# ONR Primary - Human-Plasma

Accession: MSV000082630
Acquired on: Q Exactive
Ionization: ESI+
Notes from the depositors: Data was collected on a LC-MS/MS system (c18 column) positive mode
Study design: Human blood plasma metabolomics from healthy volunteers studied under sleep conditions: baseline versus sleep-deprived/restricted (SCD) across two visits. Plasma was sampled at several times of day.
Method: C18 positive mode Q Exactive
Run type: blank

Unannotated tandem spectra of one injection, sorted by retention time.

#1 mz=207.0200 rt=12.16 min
strong (>30%): 115.964 133.974
medium (5-30%): 156.991 165.991 184.001
weak (<5%): 84.946 102.956 116.972 142.975

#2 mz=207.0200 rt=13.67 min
strong (>30%): 115.964 133.975
medium (5-30%): 116.972 165.990 184.002
weak (<5%): 156.990

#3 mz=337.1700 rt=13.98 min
strong (>30%): 174.990 185.011 189.005 213.113 225.042 290.876 337.167
medium (5-30%): 140.985 142.999 167.037 181.052 199.026 201.006 203.021 218.868 219.870 232.870 272.865

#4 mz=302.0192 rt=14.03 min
strong (>30%): 112.099 256.888
medium (5-30%): 57.935 70.065 72.937 90.948 150.992 157.005 208.797 238.877

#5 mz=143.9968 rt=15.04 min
strong (>30%): 84.960 120.023 122.019
medium (5-30%): 97.007 102.970 120.981
weak (<5%): 56.965 71.952 78.997 83.930 98.096 102.948 118.943 119.951 121.966 125.964 143.997

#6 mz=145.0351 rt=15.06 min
strong (>30%): 122.019
medium (5-30%): 84.960 97.008 102.970 121.966
weak (<5%): 62.929 99.044 120.023 120.981 123.023 126.955

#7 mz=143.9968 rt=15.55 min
strong (>30%): 84.960 120.024 122.019
medium (5-30%): 97.008 102.970 120.981
weak (<5%): 56.965 71.952 78.997 98.097 102.013 102.948 121.966 138.991
